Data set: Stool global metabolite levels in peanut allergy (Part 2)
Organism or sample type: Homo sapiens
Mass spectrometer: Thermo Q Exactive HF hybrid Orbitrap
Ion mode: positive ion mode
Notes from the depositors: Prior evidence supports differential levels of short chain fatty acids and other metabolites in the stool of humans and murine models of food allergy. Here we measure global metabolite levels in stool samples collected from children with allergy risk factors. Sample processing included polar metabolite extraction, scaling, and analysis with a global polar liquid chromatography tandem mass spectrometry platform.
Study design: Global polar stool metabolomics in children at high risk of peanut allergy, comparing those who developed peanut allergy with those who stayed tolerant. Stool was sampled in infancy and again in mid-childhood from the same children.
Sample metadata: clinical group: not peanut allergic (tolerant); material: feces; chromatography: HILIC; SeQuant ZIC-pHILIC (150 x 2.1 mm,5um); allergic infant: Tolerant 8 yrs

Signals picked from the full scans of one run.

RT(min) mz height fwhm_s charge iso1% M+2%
3.06 194.1404 2.7e5 9 - - -
3.06 301.2135 2.5e5 14 - - -
3.06 358.2710 2.4e5 13 - - -
3.06 319.1900 2.3e5 14 - - -
3.06 206.0673 1.7e5 10 - - -
3.06 479.3400 1.6e5 23 - - -
3.06 540.3875 1.6e5 8 - - -
3.06 489.3602 1.4e5 16 - - -
3.06 183.0783 1.3e5 7 - - -
3.06 267.1961 1.3e5 20 - - -
3.09 542.3345 7.9e5 12 3 90 -
3.09 557.0095 5.5e5 18 3 90 -
3.09 586.6948 2.4e5 26 3 69 -
3.09 319.1914 2.3e5 10 - - -
3.09 421.3076 2.1e5 16 - - -
3.09 601.0413 2.0e5 20 3 93 -
3.09 507.3714 2.0e5 22 - - -
3.09 498.3772 1.6e5 18 - - -
3.09 470.3503 1.5e5 20 - - -
3.09 542.4050 1.5e5 12 - - -
3.12 542.3380 8.9e5 22 3 79 -
3.12 557.0148 6.9e5 22 3 73 -
3.12 199.1807 6.0e5 11 - - -
3.12 423.2760 5.7e5 18 2 53 -
3.12 761.4638 5.6e5 28 - - -
3.12 629.3842 5.5e5 7 - - -
3.12 848.5130 3.3e5 23 2 82 -
3.12 243.1276 2.7e5 16 - - -
3.12 761.9663 2.5e5 25 - - -
3.12 465.7854 2.5e5 19 - - -
3.12 358.2693 2.2e5 18 - - -
3.12 601.0362 2.2e5 30 3 85 -
3.12 221.1537 2.0e5 31 - - -
3.12 301.1548 2.0e5 16 - - -
3.12 540.3924 1.8e5 18 - - -
3.12 828.5140 1.8e5 9 - - -
3.12 525.3765 1.6e5 14 - - -
3.12 496.3644 1.5e5 22 - - -
3.12 481.3549 1.4e5 22 - - -
3.12 319.2255 1.3e5 23 - - -
3.12 467.3035 1.3e5 22 - - -
3.12 339.2536 1.3e5 18 - - -
3.12 491.3725 1.3e5 22 - - -
3.15 229.1372 8.8e5 13 - - -
3.15 527.6639 8.4e5 25 3 92 -
3.15 826.5003 5.2e5 14 2 71 -
3.15 571.6859 4.5e5 24 3 85 -
3.15 526.3313 3.7e5 26 2 69 -
3.15 543.0038 3.3e5 24 - - -
3.15 651.8982 3.3e5 17 - - -
3.15 487.3021 3.1e5 24 2 66 -
3.15 378.2373 2.4e5 11 - - -
3.15 467.2999 2.2e5 14 - - -
3.15 444.3308 2.0e5 20 1 39 -
3.15 871.0297 1.9e5 30 - - -
3.15 202.1228 1.6e5 15 - - -
3.15 468.3312 1.4e5 25 - - -
3.15 424.3055 1.4e5 14 - - -
3.18 482.3093 8.7e5 11 2 35 -
3.18 465.2863 6.8e5 21 2 44 -
3.18 483.6337 6.3e5 28 3 75 -
3.18 187.1266 6.3e5 13 - - -
3.18 824.4847 5.8e5 19 1 49 -
3.18 784.4892 4.0e5 17 1 35 -
3.18 300.3456 3.1e5 9 - - -
3.18 445.2905 2.9e5 17 2 54 -
3.18 509.3157 2.9e5 22 2 45 -
3.18 287.1967 2.5e5 13 - - -
3.18 422.2442 2.5e5 13 - - -
3.18 717.9382 2.5e5 28 - - -
3.18 335.2228 2.3e5 17 - - -
3.18 334.2670 2.0e5 9 - - -
3.18 489.3570 2.0e5 20 - - -
3.18 548.8468 2.0e5 17 - - -
3.18 469.2928 2.0e5 14 3 95 -
3.18 592.3708 2.0e5 17 - - -
3.18 224.1283 1.9e5 15 - - -
3.18 321.1813 1.9e5 15 - - -
3.18 507.3671 1.9e5 27 - - -
3.18 143.1071 1.8e5 21 - - -
3.18 570.3640 1.8e5 24 - - -
3.18 236.1840 1.6e5 81 - - -
3.18 258.1488 1.3e5 18 - - -
3.22 379.2498 8.7e5 23 2 43 -
3.22 780.4600 8.6e5 19 1 38 -
3.22 438.7805 6.7e5 21 - - -
3.22 504.3218 6.4e5 13 2 50 -
3.22 804.4873 5.5e5 26 2 96 -
3.22 468.9577 4.7e5 26 3 74 -
3.22 827.5026 2.9e5 13 - - -
3.22 586.3606 2.9e5 22 3 90 -
3.22 337.2116 2.5e5 15 - - -
3.22 445.2867 2.3e5 23 - - -
3.22 519.3180 2.3e5 25 2 40 -
3.22 444.3342 2.0e5 14 1 40 -
3.22 454.2827 2.0e5 31 3 86 -
3.22 912.5365 1.9e5 18 - - -
3.22 461.2943 1.7e5 13 - - -
3.22 333.2065 1.6e5 35 - - -
3.22 513.9919 1.6e5 13 - - -
3.22 178.0358 1.6e5 9 - - -
3.25 355.2207 8.5e5 15 2 29 -
3.25 504.3180 8.5e5 23 2 38 -
3.25 344.2548 6.7e5 15 - - -
3.25 443.2186 6.4e5 15 1 24 -
3.25 194.1178 6.0e5 13 - - -
3.25 229.1437 5.1e5 11 - - -
3.25 482.8072 4.5e5 21 2 31 -
3.25 337.2130 4.5e5 15 - - -
3.25 468.9614 4.5e5 21 3 78 -
3.25 513.6579 4.4e5 23 - - -
3.25 739.9536 3.5e5 19 - - -
3.25 868.5104 3.3e5 17 - - -
3.25 487.2981 3.3e5 21 - - -
3.25 246.1703 3.1e5 11 - - -
3.25 572.0194 2.8e5 29 3 97 -
3.25 798.5861 2.6e5 11 - - -
3.25 355.2627 2.5e5 15 - - -
3.25 250.1438 2.4e5 15 - - -
3.25 514.3724 2.3e5 19 - - -
3.25 348.2733 2.2e5 17 - - -
3.25 870.5265 2.2e5 18 - - -
3.25 479.3354 2.0e5 23 - - -
3.25 741.4679 2.0e5 15 - - -
3.25 444.2197 1.8e5 15 - - -
3.25 389.2680 1.7e5 18 - - -
3.25 409.2962 1.5e5 23 - - -
3.25 511.3268 1.5e5 15 - - -
3.25 453.3214 1.4e5 28 - - -
3.25 308.1962 1.4e5 8 - - -
3.25 230.1399 1.3e5 15 - - -
3.28 494.2928 7.8e5 17 1 36 -
3.28 740.4645 6.8e5 17 1 33 -
3.28 373.2735 6.1e5 15 1 22 -
3.28 563.3451 6.1e5 17 2 55 -
3.28 474.2931 5.7e5 23 - - -
3.28 321.2178 4.9e5 12 - - -
3.28 800.6023 4.9e5 12 1 45 -
3.28 586.3661 4.4e5 17 3 58 -
3.28 557.3500 4.0e5 26 - - -
3.28 858.5241 2.7e5 10 - - -
3.28 415.2222 2.6e5 15 - - -
3.28 619.3441 2.5e5 17 - - -
3.28 783.5788 2.2e5 10 - - -
3.28 242.1389 1.9e5 42 - - -
3.28 589.3018 1.9e5 32 - - -
3.28 273.1805 1.9e5 25 - - -
3.28 331.2485 1.8e5 19 - - -
3.28 505.3548 1.6e5 28 - - -
3.28 215.0966 1.6e5 12 - - -
3.28 828.5208 1.5e5 12 - - -
3.31 422.3098 8.9e5 16 1 27 -
3.31 565.3608 8.0e5 14 1 25 -
3.31 411.1910 7.8e5 12 1 25 -
3.31 717.4382 7.5e5 26 - - -
3.31 518.8176 7.4e5 21 - - -
3.31 210.1127 7.1e5 17 - - -
3.31 526.3366 5.5e5 26 - - -
3.31 770.4763 4.2e5 17 - - -
3.31 278.1746 4.0e5 17 1 16 66
3.31 513.6532 4.0e5 28 - - -
3.31 466.3544 3.3e5 13 - - -
3.31 629.8864 3.3e5 27 - - -
3.31 607.8708 2.7e5 16 - - -
3.31 619.3493 2.6e5 10 - - -
3.31 328.2327 2.3e5 12 - - -
3.31 385.2124 2.1e5 12 - - -
3.31 512.3570 1.9e5 25 - - -
3.31 284.2070 1.9e5 12 - - -
3.31 407.2790 1.8e5 29 - - -
3.31 525.3817 1.7e5 26 - - -
3.31 319.2019 1.6e5 10 - - -
3.31 372.2592 1.5e5 12 - - -
3.31 350.2276 1.4e5 12 - - -
3.31 413.2076 1.4e5 16 - - -
3.31 556.3856 1.3e5 10 - - -
3.34 607.3703 8.9e5 23 - - -
3.34 482.3058 8.6e5 21 - - -
3.34 695.4289 7.4e5 15 - - -
3.34 541.3313 5.5e5 19 - - -
3.34 517.3036 5.4e5 13 - - -
3.34 726.4479 5.3e5 12 1 33 -
3.34 372.2414 5.1e5 14 2 32 -
3.34 468.3677 4.4e5 15 1 46 -
3.34 343.2954 3.4e5 12 - - -
3.34 278.1757 3.3e5 19 1 19 80
3.34 548.3444 2.9e5 21 - - -
3.34 804.4937 2.8e5 14 - - -
3.34 595.6094 2.8e5 15 - - -
3.34 355.7223 2.7e5 14 - - -
3.34 497.3463 2.6e5 21 - - -
3.34 523.3650 2.1e5 19 - - -
3.34 427.3066 2.1e5 14 - - -
3.34 620.3482 2.0e5 8 - - -
3.34 495.2958 2.0e5 16 - - -
3.34 175.0902 1.8e5 8 - - -
3.34 484.3270 1.5e5 21 - - -
3.34 257.1279 1.4e5 10 - - -
3.34 358.1863 1.4e5 21 - - -
3.38 397.2124 6.3e5 14 - - -
3.38 474.2900 5.4e5 19 2 69 -
3.38 452.2767 5.0e5 15 2 44 -
3.38 682.4236 4.8e5 13 - - -
3.38 375.2897 4.5e5 15 - - -
3.38 638.3964 4.1e5 14 1 36 -
3.38 595.0846 3.1e5 14 - - -
3.38 814.5006 2.4e5 19 1 58 -
3.38 802.6149 2.4e5 13 1 76 -
3.38 442.3177 2.2e5 33 - - -
3.38 376.2933 2.1e5 12 - - -
3.38 314.2165 2.1e5 10 - - -
3.38 392.3149 1.9e5 10 - - -
3.38 354.2855 1.9e5 25 - - -
3.38 282.0726 1.4e5 8 - - -
3.41 330.2387 6.1e5 14 - - -
3.41 613.3965 5.8e5 8 - - -
3.41 277.1579 5.0e5 10 - - -
3.41 335.1596 4.0e5 12 - - -
3.41 699.4935 3.4e5 8 1 59 -
3.41 550.3428 2.9e5 10 - - -
3.41 594.3690 2.6e5 14 - - -
3.41 329.1825 2.4e5 10 - - -
3.41 257.1745 2.1e5 16 - - -
3.41 392.2188 2.1e5 16 - - -
3.41 350.2064 1.9e5 16 - - -
3.41 425.2893 1.8e5 23 - - -
3.41 451.3049 1.7e5 31 - - -
3.41 86.0969 1.6e5 13 - - -
3.41 974.5714 1.3e5 12 - - -
3.44 182.1178 5.5e5 14 - - -
3.44 428.2513 4.8e5 8 - - -
3.44 428.2475 4.2e5 12 - - -
3.44 637.4800 3.4e5 8 - - -
3.44 882.5746 3.1e5 8 - - -
3.44 280.1545 2.6e5 8 - - -
3.44 454.3527 2.5e5 10 - - -
3.44 505.3106 1.9e5 12 - - -
3.44 495.3315 1.9e5 14 - - -
3.44 486.3418 1.4e5 19 - - -
3.47 216.1596 7.2e5 12 - - -
3.47 253.1187 3.5e5 12 - - -
3.47 393.1521 3.3e5 10 - - -
3.47 289.1753 2.2e5 12 - - -
3.47 243.1708 2.2e5 8 - - -
3.47 430.2649 2.2e5 14 - - -
3.47 234.1160 2.1e5 14 - - -
3.47 497.3090 2.0e5 19 - - -
3.47 179.0640 1.7e5 10 - - -
3.47 394.2328 1.5e5 8 - - -
3.47 527.3222 1.3e5 8 - - -
3.51 339.1914 8.9e5 10 1 18 -
3.51 156.1386 7.2e5 12 - - -
3.51 293.1861 5.0e5 8 - - -
3.51 159.1132 4.1e5 8 - - -
3.51 228.1233 4.0e5 12 - - -
3.51 285.1806 3.7e5 10 - - -
3.51 335.1960 2.7e5 23 - - -
3.51 283.1750 2.6e5 8 - - -
3.51 439.2686 2.5e5 10 - - -
3.51 443.2994 2.5e5 10 - - -
3.51 259.1652 2.2e5 27 - - -
3.51 342.2390 2.2e5 12 - - -
3.51 627.3777 2.2e5 8 - - -
3.51 315.2641 2.1e5 10 - - -
3.51 282.1804 2.1e5 14 - - -
3.51 337.1745 1.9e5 26 - - -
3.51 262.1645 1.6e5 16 - - -
3.51 461.2833 1.6e5 10 - - -
3.51 403.2223 1.3e5 8 - - -
3.51 269.1745 1.3e5 25 - - -
3.51 353.2073 1.3e5 12 - - -
3.54 611.3428 6.2e5 12 1 36 -
3.54 316.2231 5.8e5 10 - - -
3.54 227.1280 5.4e5 10 - - -
3.54 362.2551 4.0e5 14 - - -
3.54 362.2522 3.8e5 12 - - -
3.54 347.2441 3.5e5 8 - - -
3.54 311.2217 3.3e5 10 - - -
3.54 324.1914 3.0e5 14 - - -
3.54 304.1541 2.9e5 10 - - -
3.54 336.1916 2.6e5 12 - - -
3.54 318.1812 2.6e5 10 - - -
3.54 329.2318 2.5e5 16 - - -
3.54 239.1639 2.5e5 18 - - -
3.54 346.2585 2.3e5 27 - - -
3.54 274.1073 2.1e5 12 - - -
3.54 338.2070 2.0e5 12 - - -
3.54 255.1591 2.0e5 22 - - -
3.54 327.2179 2.0e5 10 - - -
3.54 469.3148 1.9e5 16 - - -
3.54 213.1488 1.8e5 12 - - -
3.54 275.1854 1.7e5 16 - - -
3.54 291.1959 1.7e5 25 - - -
3.54 337.2355 1.6e5 10 - - -
3.54 275.1393 1.6e5 12 - - -
3.54 195.1385 1.5e5 8 - - -
3.54 237.1487 1.4e5 14 - - -
3.54 467.2987 1.4e5 12 - - -
3.54 372.2746 1.4e5 8 - - -
3.54 395.2415 1.3e5 11 - - -
3.54 322.1746 1.3e5 65 - - -
3.57 220.1006 8.5e5 15 - - -
3.57 609.3298 8.1e5 10 1 37 -
3.57 309.1804 7.8e5 11 - - -
3.57 244.1548 6.4e5 10 - - -
3.57 468.3051 5.8e5 10 - - -
3.57 222.1127 5.7e5 21 - - -
3.57 321.1443 5.5e5 8 - - -
3.57 307.1649 4.9e5 13 - - -
3.57 332.2170 4.8e5 11 - - -
3.57 240.1233 4.5e5 18 - - -
3.57 613.3564 4.0e5 11 1 45 -
3.57 613.3632 3.8e5 14 1 48 -
3.57 607.3163 3.4e5 13 - - -
3.57 328.2216 3.4e5 15 - - -
3.57 470.2677 3.0e5 14 1 33 -
3.57 196.1448 2.9e5 16 - - -
3.57 426.3195 2.9e5 11 - - -
3.57 349.2581 2.5e5 12 - - -
3.57 275.1590 2.4e5 14 - - -
3.57 738.4506 2.3e5 11 - - -
3.57 198.1492 2.3e5 10 - - -
3.57 251.1023 2.2e5 27 - - -
3.57 271.1643 2.2e5 26 - - -
3.57 373.2441 2.2e5 8 - - -
3.57 327.2162 2.2e5 35 - - -
3.57 346.2602 2.0e5 12 - - -
3.57 292.2109 2.0e5 8 - - -
3.57 293.2125 1.9e5 12 - - -
3.57 218.1390 1.9e5 23 - - -
3.57 318.2288 1.9e5 8 - - -
3.57 266.1388 1.8e5 34 - - -
3.57 294.1703 1.7e5 12 - - -
3.57 241.1546 1.7e5 15 - - -
3.57 293.1494 1.7e5 12 - - -
3.57 371.2447 1.6e5 8 - - -
3.57 388.2669 1.6e5 16 - - -
3.57 645.3527 1.6e5 8 - - -
3.57 288.1809 1.6e5 14 - - -
3.57 344.2418 1.6e5 20 - - -
3.57 279.1333 1.6e5 36 - - -
3.57 289.1545 1.5e5 8 - - -
3.57 342.2010 1.4e5 11 - - -
3.57 441.2836 1.4e5 13 - - -
3.57 424.3039 1.3e5 10 - - -
3.57 168.1023 1.3e5 38 - - -
3.57 120.0810 1.3e5 36 - - -
3.57 264.1338 1.3e5 11 - - -
3.57 460.3246 1.3e5 12 - - -
3.57 211.1443 1.3e5 12 - - -
3.61 209.1176 3.9e5 22 - - -
3.61 239.1024 2.8e5 26 - - -
3.61 231.1071 1.5e5 9 - - -
3.61 357.2008 1.3e5 17 - - -
3.64 164.0710 4.2e5 18 - - -
3.64 326.1777 3.1e5 16 - - -
3.64 470.2636 3.0e5 14 1 33 -
3.64 607.3119 2.7e5 15 1 44 -
3.64 486.2272 1.8e5 11 - - -
3.64 484.3006 1.5e5 17 - - -
3.64 136.0761 1.3e5 69 - - -
3.67 323.1950 6.3e5 25 - - -
3.67 249.1265 2.7e5 10 - - -
3.67 207.1132 2.4e5 22 - - -
3.67 271.1663 1.8e5 23 - - -
3.70 273.1233 6.9e5 26 1 15 -
3.70 192.1598 2.6e5 20 - - -
3.70 187.1443 2.4e5 21 - - -
3.70 140.1074 2.2e5 17 - - -
3.70 225.0870 1.9e5 11 - - -
3.70 173.0748 1.9e5 15 - - -
3.70 125.0601 1.8e5 22 - - -
3.70 486.2212 1.7e5 13 - - -
3.70 72.0814 1.5e5 24 - - -
3.70 372.2249 1.4e5 27 - - -
3.72 117.1027 5.5e5 11 - - -
3.72 208.0972 4.5e5 37 - - -
3.72 165.0485 2.1e5 14 - - -
3.72 245.1489 1.9e5 68 - - -
3.72 354.1433 1.6e5 31 - - -
3.72 258.1497 1.4e5 11 - - -
3.76 144.0481 7.6e5 15 - - -
3.76 244.0967 4.8e5 10 - - -
3.76 152.0710 2.0e5 28 - - -
3.76 322.1773 1.3e5 31 - - -
3.78 252.1226 1.9e5 19 - - -
3.81 132.1022 4.5e5 24 - - -
3.81 240.0863 2.2e5 18 - - -
3.81 213.1533 1.5e5 11 - - -
3.81 116.0710 1.4e5 21 - - -
3.83 196.1264 4.7e5 20 - - -
3.83 273.1241 4.4e5 19 - - -
3.83 295.1648 4.2e5 63 - - -
3.83 249.1270 2.8e5 18 - - -
3.83 470.2313 2.3e5 21 - - -
3.83 606.3736 2.0e5 14 - - -
3.83 118.0866 1.9e5 39 - - -
3.83 354.1461 1.6e5 28 - - -
3.83 103.0870 1.5e5 6 - - -
3.83 250.1196 1.4e5 71 - - -
